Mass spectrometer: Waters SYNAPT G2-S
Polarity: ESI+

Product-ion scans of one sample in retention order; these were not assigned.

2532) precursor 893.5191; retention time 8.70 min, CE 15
mz: 830.838, int: 100
mz: 773.999, int: 92
mz: 891.715, int: 91
mz: 890.978, int: 85
mz: 717.427, int: 74
mz: 826.560, int: 74
mz: 890.868, int: 69
mz: 884.114, int: 61
mz: 813.509, int: 61
mz: 796.524, int: 61

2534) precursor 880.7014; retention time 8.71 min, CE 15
mz: 869.398, int: 100
mz: 857.766, int: 85
mz: 810.402, int: 72
mz: 725.971, int: 67
mz: 811.377, int: 65
mz: 848.110, int: 64
mz: 740.196, int: 60
mz: 829.080, int: 59
mz: 869.199, int: 58
mz: 86.096, int: 54

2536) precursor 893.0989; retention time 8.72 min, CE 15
mz: 815.725, int: 100
mz: 881.586, int: 90
mz: 59.055, int: 86
mz: 84.079, int: 77
mz: 141.107, int: 75
mz: 833.069, int: 75
mz: 54.017, int: 70
mz: 867.698, int: 68
mz: 139.864, int: 66
mz: 778.210, int: 64

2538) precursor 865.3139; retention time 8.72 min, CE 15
mz: 794.100, int: 100
mz: 852.610, int: 77
mz: 811.386, int: 67
mz: 754.892, int: 65
mz: 823.576, int: 65
mz: 850.789, int: 61
mz: 120.079, int: 57
mz: 742.836, int: 53
mz: 792.670, int: 53
mz: 849.509, int: 53

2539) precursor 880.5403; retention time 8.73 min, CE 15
mz: 850.819, int: 100
mz: 826.603, int: 75
mz: 120.081, int: 72
mz: 859.660, int: 68
mz: 859.264, int: 67
mz: 875.108, int: 66
mz: 790.982, int: 61
mz: 851.422, int: 61
mz: 859.862, int: 60
mz: 877.188, int: 56

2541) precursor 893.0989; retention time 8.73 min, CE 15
mz: 891.116, int: 100
mz: 792.302, int: 88
mz: 869.893, int: 82
mz: 129.103, int: 72
mz: 887.146, int: 64
mz: 890.517, int: 61
mz: 120.080, int: 58
mz: 864.595, int: 58
mz: 864.984, int: 54
mz: 843.230, int: 49

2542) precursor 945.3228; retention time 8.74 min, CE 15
mz: 891.066, int: 100
mz: 943.813, int: 95
mz: 932.000, int: 94
mz: 896.028, int: 65
mz: 884.414, int: 60
mz: 901.160, int: 53
mz: 939.151, int: 52
mz: 912.842, int: 51
mz: 852.686, int: 49
mz: 930.423, int: 47

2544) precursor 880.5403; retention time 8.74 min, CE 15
mz: 878.101, int: 100
mz: 835.871, int: 70
mz: 813.148, int: 66
mz: 773.913, int: 50
mz: 808.573, int: 47
mz: 844.289, int: 39
mz: 875.842, int: 37
mz: 855.356, int: 30
mz: 791.896, int: 29
mz: 876.162, int: 26

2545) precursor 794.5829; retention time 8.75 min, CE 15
mz: 129.102, int: 100
mz: 120.081, int: 93
mz: 84.080, int: 82
mz: 779.221, int: 68
mz: 86.096, int: 63
mz: 750.637, int: 54
mz: 745.951, int: 53
mz: 699.053, int: 52
mz: 717.929, int: 51
mz: 70.066, int: 50

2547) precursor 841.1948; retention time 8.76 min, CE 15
mz: 75.089, int: 100
mz: 272.703, int: 97
mz: 837.855, int: 86
mz: 823.054, int: 73
mz: 86.979, int: 73
mz: 102.001, int: 70
mz: 77.903, int: 65
mz: 50.028, int: 58
mz: 801.272, int: 57
mz: 803.522, int: 56

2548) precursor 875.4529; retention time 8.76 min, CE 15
mz: 836.623, int: 100
mz: 869.758, int: 87
mz: 792.998, int: 87
mz: 721.188, int: 85
mz: 846.593, int: 77
mz: 867.621, int: 76
mz: 767.461, int: 75
mz: 864.807, int: 73
mz: 789.880, int: 71
mz: 832.882, int: 70

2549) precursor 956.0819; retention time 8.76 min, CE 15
mz: 859.777, int: 100
mz: 952.926, int: 98
mz: 834.278, int: 90
mz: 904.781, int: 85
mz: 129.101, int: 73
mz: 938.002, int: 64
mz: 848.950, int: 63
mz: 953.957, int: 62
mz: 204.941, int: 60
mz: 934.157, int: 60

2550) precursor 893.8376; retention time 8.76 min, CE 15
mz: 791.611, int: 100
mz: 843.375, int: 88
mz: 84.080, int: 85
mz: 848.684, int: 85
mz: 129.102, int: 84
mz: 890.651, int: 84
mz: 725.979, int: 81
mz: 860.152, int: 78
mz: 892.335, int: 74
mz: 880.490, int: 73

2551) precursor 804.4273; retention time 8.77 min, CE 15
mz: 747.192, int: 100
mz: 120.081, int: 93
mz: 615.896, int: 89
mz: 129.101, int: 89
mz: 136.076, int: 75
mz: 761.460, int: 70
mz: 766.485, int: 61
mz: 770.541, int: 61
mz: 759.906, int: 55
mz: 761.537, int: 55

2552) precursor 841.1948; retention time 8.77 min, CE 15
mz: 120.081, int: 100
mz: 836.820, int: 88
mz: 86.096, int: 81
mz: 129.103, int: 80
mz: 773.983, int: 75
mz: 796.473, int: 72
mz: 84.080, int: 72
mz: 800.961, int: 62
mz: 833.155, int: 56
mz: 753.747, int: 55

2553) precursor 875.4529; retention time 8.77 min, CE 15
mz: 860.023, int: 100
mz: 129.102, int: 100
mz: 710.017, int: 84
mz: 873.890, int: 84
mz: 110.072, int: 77
mz: 858.989, int: 70
mz: 754.031, int: 68
mz: 836.413, int: 67
mz: 868.047, int: 67
mz: 730.135, int: 62

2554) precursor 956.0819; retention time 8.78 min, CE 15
mz: 114.916, int: 100
mz: 917.057, int: 93
mz: 890.925, int: 79
mz: 734.921, int: 78
mz: 950.945, int: 71
mz: 839.469, int: 63
mz: 951.456, int: 54
mz: 946.435, int: 54
mz: 850.230, int: 51
mz: 865.726, int: 50

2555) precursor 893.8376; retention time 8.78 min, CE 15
mz: 679.280, int: 100
mz: 84.080, int: 64
mz: 129.102, int: 61
mz: 86.097, int: 56
mz: 878.789, int: 55
mz: 891.792, int: 51
mz: 785.422, int: 49
mz: 887.304, int: 46
mz: 789.402, int: 46
mz: 850.248, int: 46

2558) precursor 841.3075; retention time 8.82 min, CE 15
mz: 839.031, int: 100
mz: 807.260, int: 97
mz: 120.082, int: 90
mz: 822.993, int: 86
mz: 84.080, int: 66
mz: 86.096, int: 66
mz: 808.442, int: 63
mz: 822.703, int: 60
mz: 824.554, int: 58
mz: 839.197, int: 53

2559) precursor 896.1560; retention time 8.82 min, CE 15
mz: 830.102, int: 100
mz: 769.147, int: 97
mz: 819.240, int: 97
mz: 835.607, int: 97
mz: 728.638, int: 94
mz: 884.441, int: 88
mz: 867.524, int: 85
mz: 885.000, int: 82
mz: 892.623, int: 78
mz: 866.391, int: 74

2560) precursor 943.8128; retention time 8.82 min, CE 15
mz: 907.236, int: 100
mz: 788.929, int: 65
mz: 938.442, int: 61
mz: 869.277, int: 61
mz: 910.059, int: 56
mz: 930.234, int: 45
mz: 852.029, int: 44
mz: 816.496, int: 42
mz: 924.813, int: 41
mz: 878.467, int: 40

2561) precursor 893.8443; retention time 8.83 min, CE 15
mz: 828.818, int: 100
mz: 870.440, int: 84
mz: 881.650, int: 73
mz: 763.848, int: 67
mz: 129.102, int: 65
mz: 870.601, int: 64
mz: 821.096, int: 62
mz: 120.080, int: 62
mz: 846.926, int: 60
mz: 846.119, int: 57

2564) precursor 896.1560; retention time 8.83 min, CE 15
mz: 893.982, int: 100
mz: 881.466, int: 64
mz: 829.119, int: 61
mz: 720.992, int: 60
mz: 826.747, int: 58
mz: 86.096, int: 57
mz: 883.556, int: 53
mz: 873.150, int: 53
mz: 894.289, int: 49
mz: 894.526, int: 47

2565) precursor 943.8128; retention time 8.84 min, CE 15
mz: 901.224, int: 100
mz: 829.478, int: 86
mz: 899.789, int: 75
mz: 797.673, int: 67
mz: 840.426, int: 60
mz: 871.249, int: 57
mz: 890.070, int: 50
mz: 837.178, int: 49
mz: 873.434, int: 49
mz: 784.414, int: 48

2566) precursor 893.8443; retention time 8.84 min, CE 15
mz: 864.733, int: 100
mz: 891.674, int: 83
mz: 784.117, int: 80
mz: 129.103, int: 63
mz: 890.853, int: 61
mz: 855.218, int: 60
mz: 86.096, int: 60
mz: 881.251, int: 59
mz: 723.437, int: 58
mz: 776.951, int: 56

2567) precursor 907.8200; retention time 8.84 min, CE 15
mz: 809.686, int: 100
mz: 904.105, int: 76
mz: 885.201, int: 66
mz: 904.617, int: 64
mz: 662.513, int: 56
mz: 796.895, int: 55
mz: 880.315, int: 53
mz: 894.273, int: 51
mz: 129.101, int: 49
mz: 693.816, int: 48

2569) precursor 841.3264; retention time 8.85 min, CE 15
mz: 70.095, int: 100
mz: 784.386, int: 96
mz: 746.799, int: 95
mz: 107.920, int: 83
mz: 784.405, int: 82
mz: 227.995, int: 79
mz: 762.016, int: 75
mz: 129.102, int: 65
mz: 67.973, int: 65
mz: 68.086, int: 60

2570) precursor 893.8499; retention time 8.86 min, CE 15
mz: 891.580, int: 100
mz: 893.840, int: 74
mz: 756.761, int: 71
mz: 129.102, int: 65
mz: 886.801, int: 64
mz: 670.096, int: 57
mz: 886.494, int: 55
mz: 892.344, int: 55
mz: 873.830, int: 54
mz: 882.184, int: 54

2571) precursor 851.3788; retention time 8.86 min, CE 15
mz: 795.992, int: 100
mz: 730.549, int: 69
mz: 129.103, int: 44
mz: 826.257, int: 44
mz: 79.913, int: 44
mz: 86.097, int: 41
mz: 776.324, int: 38
mz: 811.177, int: 38
mz: 833.985, int: 34
mz: 844.955, int: 34

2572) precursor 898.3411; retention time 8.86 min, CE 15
mz: 895.583, int: 100
mz: 846.017, int: 99
mz: 120.082, int: 81
mz: 876.398, int: 79
mz: 877.454, int: 79
mz: 896.649, int: 78
mz: 872.385, int: 76
mz: 784.558, int: 69
mz: 829.771, int: 67
mz: 845.078, int: 65

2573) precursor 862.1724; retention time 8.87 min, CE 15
mz: 129.103, int: 100
mz: 696.502, int: 93
mz: 843.781, int: 87
mz: 785.948, int: 80
mz: 669.925, int: 79
mz: 857.884, int: 76
mz: 84.081, int: 74
mz: 775.142, int: 70
mz: 808.778, int: 69
mz: 852.606, int: 67

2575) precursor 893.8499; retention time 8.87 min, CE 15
mz: 768.659, int: 100
mz: 873.191, int: 89
mz: 129.101, int: 84
mz: 842.917, int: 82
mz: 842.793, int: 71
mz: 817.473, int: 56
mz: 827.342, int: 54
mz: 884.888, int: 54
mz: 813.685, int: 54
mz: 891.406, int: 53

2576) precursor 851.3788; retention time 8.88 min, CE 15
mz: 814.636, int: 100
mz: 255.890, int: 91
mz: 798.162, int: 83
mz: 196.803, int: 78
mz: 797.278, int: 70
mz: 86.096, int: 70
mz: 849.878, int: 69
mz: 755.286, int: 67
mz: 840.223, int: 65
mz: 839.235, int: 63

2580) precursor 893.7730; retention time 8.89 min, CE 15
mz: 220.774, int: 100
mz: 862.604, int: 93
mz: 874.814, int: 89
mz: 813.202, int: 77
mz: 788.565, int: 73
mz: 832.951, int: 73
mz: 824.735, int: 72
mz: 146.988, int: 70
mz: 887.263, int: 69
mz: 805.963, int: 67

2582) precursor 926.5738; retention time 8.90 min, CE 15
mz: 919.497, int: 100
mz: 923.166, int: 98
mz: 865.039, int: 94
mz: 86.097, int: 93
mz: 897.299, int: 90
mz: 820.535, int: 88
mz: 891.974, int: 69
mz: 839.564, int: 68
mz: 919.041, int: 68
mz: 924.038, int: 66

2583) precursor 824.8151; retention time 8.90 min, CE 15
mz: 758.945, int: 100
mz: 129.101, int: 59
mz: 808.954, int: 59
mz: 136.076, int: 55
mz: 783.914, int: 55
mz: 823.044, int: 49
mz: 772.295, int: 48
mz: 815.872, int: 48
mz: 724.445, int: 44
mz: 771.184, int: 42

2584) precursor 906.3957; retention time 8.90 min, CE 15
mz: 890.893, int: 100
mz: 793.585, int: 97
mz: 890.669, int: 95
mz: 859.334, int: 81
mz: 763.763, int: 79
mz: 726.182, int: 78
mz: 799.847, int: 77
mz: 853.526, int: 74
mz: 851.315, int: 73
mz: 120.081, int: 72

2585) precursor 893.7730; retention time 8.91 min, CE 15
mz: 891.808, int: 100
mz: 847.578, int: 85
mz: 891.908, int: 71
mz: 129.101, int: 68
mz: 883.036, int: 65
mz: 883.471, int: 61
mz: 891.115, int: 61
mz: 889.858, int: 60
mz: 891.959, int: 59
mz: 838.400, int: 59

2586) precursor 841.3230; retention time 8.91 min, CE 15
mz: 129.101, int: 100
mz: 839.203, int: 97
mz: 86.096, int: 78
mz: 839.256, int: 70
mz: 70.065, int: 69
mz: 84.045, int: 46
mz: 837.924, int: 45
mz: 751.393, int: 44
mz: 120.081, int: 41
mz: 689.029, int: 41

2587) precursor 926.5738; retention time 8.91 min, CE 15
mz: 915.797, int: 100
mz: 853.641, int: 82
mz: 909.347, int: 62
mz: 822.548, int: 60
mz: 912.638, int: 55
mz: 860.364, int: 54
mz: 814.551, int: 50
mz: 872.611, int: 50
mz: 843.829, int: 48
mz: 120.080, int: 46

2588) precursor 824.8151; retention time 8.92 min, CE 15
mz: 129.101, int: 100
mz: 803.632, int: 87
mz: 120.081, int: 84
mz: 774.003, int: 73
mz: 810.198, int: 72
mz: 136.076, int: 68
mz: 793.850, int: 59
mz: 816.230, int: 54
mz: 783.945, int: 54
mz: 733.477, int: 53

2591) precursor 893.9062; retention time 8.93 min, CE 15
mz: 883.892, int: 100
mz: 810.164, int: 98
mz: 838.548, int: 92
mz: 810.406, int: 88
mz: 872.579, int: 86
mz: 135.089, int: 85
mz: 875.481, int: 82
mz: 794.792, int: 81
mz: 886.090, int: 81
mz: 887.003, int: 76

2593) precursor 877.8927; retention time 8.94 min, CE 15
mz: 820.015, int: 100
mz: 857.962, int: 93
mz: 832.372, int: 87
mz: 876.095, int: 84
mz: 809.577, int: 80
mz: 857.343, int: 79
mz: 120.082, int: 74
mz: 86.096, int: 69
mz: 732.140, int: 69
mz: 846.774, int: 69

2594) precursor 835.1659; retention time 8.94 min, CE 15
mz: 832.417, int: 100
mz: 86.096, int: 90
mz: 818.886, int: 84
mz: 831.226, int: 74
mz: 702.261, int: 49
mz: 769.328, int: 49
mz: 749.578, int: 46
mz: 740.067, int: 44
mz: 120.081, int: 44
mz: 831.339, int: 43

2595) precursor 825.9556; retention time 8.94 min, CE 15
mz: 726.381, int: 100
mz: 802.845, int: 92
mz: 129.102, int: 90
mz: 803.756, int: 82
mz: 796.440, int: 81
mz: 120.081, int: 75
mz: 782.504, int: 75
mz: 724.216, int: 75
mz: 762.046, int: 69
mz: 684.254, int: 67

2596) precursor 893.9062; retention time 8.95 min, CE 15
mz: 890.382, int: 100
mz: 875.635, int: 81
mz: 879.536, int: 71
mz: 717.424, int: 64
mz: 878.534, int: 59
mz: 877.063, int: 59
mz: 120.081, int: 55
mz: 885.008, int: 52
mz: 129.101, int: 52
mz: 798.368, int: 49

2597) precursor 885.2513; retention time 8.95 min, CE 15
mz: 845.169, int: 100
mz: 883.147, int: 97
mz: 768.752, int: 70
mz: 802.018, int: 69
mz: 882.049, int: 68
mz: 800.088, int: 61
mz: 752.628, int: 58
mz: 768.621, int: 56
mz: 862.507, int: 56
mz: 792.278, int: 55

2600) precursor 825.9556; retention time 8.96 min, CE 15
mz: 86.096, int: 100
mz: 822.300, int: 64
mz: 120.081, int: 53
mz: 129.101, int: 52
mz: 803.237, int: 51
mz: 811.701, int: 50
mz: 793.676, int: 46
mz: 722.581, int: 46
mz: 84.080, int: 44
mz: 692.354, int: 44

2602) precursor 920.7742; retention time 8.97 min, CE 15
mz: 804.565, int: 100
mz: 824.101, int: 92
mz: 822.711, int: 80
mz: 837.127, int: 76
mz: 767.024, int: 73
mz: 857.803, int: 68
mz: 839.140, int: 67
mz: 895.967, int: 64
mz: 818.189, int: 63
mz: 845.943, int: 60

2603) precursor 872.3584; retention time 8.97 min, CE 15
mz: 853.146, int: 100
mz: 129.102, int: 95
mz: 855.482, int: 93
mz: 743.168, int: 91
mz: 847.158, int: 75
mz: 120.081, int: 60
mz: 830.060, int: 60
mz: 648.207, int: 57
mz: 839.539, int: 56
mz: 847.353, int: 54

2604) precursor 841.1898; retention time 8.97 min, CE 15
mz: 767.163, int: 100
mz: 71.040, int: 95
mz: 813.776, int: 85
mz: 811.445, int: 83
mz: 129.101, int: 72
mz: 828.784, int: 72
mz: 756.850, int: 64
mz: 828.937, int: 62
mz: 837.248, int: 56
mz: 829.525, int: 51

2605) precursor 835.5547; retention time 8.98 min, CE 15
mz: 826.532, int: 100
mz: 822.849, int: 78
mz: 747.003, int: 62
mz: 221.015, int: 62
mz: 829.512, int: 55
mz: 824.250, int: 53
mz: 129.103, int: 49
mz: 814.611, int: 49
mz: 120.080, int: 45
mz: 731.717, int: 43

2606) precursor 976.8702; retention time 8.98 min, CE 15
mz: 972.652, int: 100
mz: 909.958, int: 85
mz: 974.565, int: 84
mz: 918.969, int: 69
mz: 959.496, int: 67
mz: 861.933, int: 67
mz: 949.478, int: 66
mz: 896.532, int: 62
mz: 964.129, int: 62
mz: 858.119, int: 61

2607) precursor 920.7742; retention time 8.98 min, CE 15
mz: 850.761, int: 100
mz: 890.946, int: 91
mz: 877.137, int: 86
mz: 899.240, int: 85
mz: 86.097, int: 83
mz: 816.488, int: 79
mz: 858.937, int: 79
mz: 916.755, int: 74
mz: 768.740, int: 72
mz: 874.200, int: 71

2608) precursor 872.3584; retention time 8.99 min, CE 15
mz: 858.278, int: 100
mz: 830.285, int: 66
mz: 861.856, int: 66
mz: 827.746, int: 65
mz: 86.096, int: 65
mz: 854.757, int: 61
mz: 858.665, int: 58
mz: 839.659, int: 55
mz: 833.418, int: 52
mz: 843.501, int: 51

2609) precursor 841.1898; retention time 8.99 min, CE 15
mz: 86.097, int: 100
mz: 129.102, int: 100
mz: 120.081, int: 99
mz: 767.912, int: 94
mz: 84.080, int: 93
mz: 838.488, int: 90
mz: 717.929, int: 89
mz: 791.562, int: 83
mz: 767.964, int: 82
mz: 801.898, int: 78

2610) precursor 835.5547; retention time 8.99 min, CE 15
mz: 833.741, int: 100
mz: 708.151, int: 83
mz: 830.805, int: 82
mz: 84.081, int: 73
mz: 816.052, int: 65
mz: 759.379, int: 64
mz: 120.080, int: 63
mz: 801.958, int: 62
mz: 806.907, int: 61
mz: 814.772, int: 61

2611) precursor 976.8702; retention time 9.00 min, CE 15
mz: 974.277, int: 100
mz: 975.164, int: 64
mz: 969.953, int: 51
mz: 962.387, int: 44
mz: 922.774, int: 43
mz: 973.969, int: 41
mz: 922.541, int: 41
mz: 957.014, int: 40
mz: 892.381, int: 38
mz: 945.167, int: 38

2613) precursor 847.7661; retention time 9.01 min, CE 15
mz: 790.814, int: 100
mz: 812.046, int: 91
mz: 789.208, int: 88
mz: 808.857, int: 81
mz: 798.955, int: 79
mz: 85.886, int: 78
mz: 842.437, int: 75
mz: 71.032, int: 74
mz: 799.400, int: 70
mz: 729.883, int: 69

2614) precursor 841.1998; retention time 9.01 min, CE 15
mz: 129.102, int: 100
mz: 838.634, int: 68
mz: 86.097, int: 64
mz: 760.213, int: 59
mz: 773.334, int: 55
mz: 84.081, int: 52
mz: 798.059, int: 51
mz: 717.430, int: 49
mz: 120.080, int: 48
mz: 829.010, int: 48
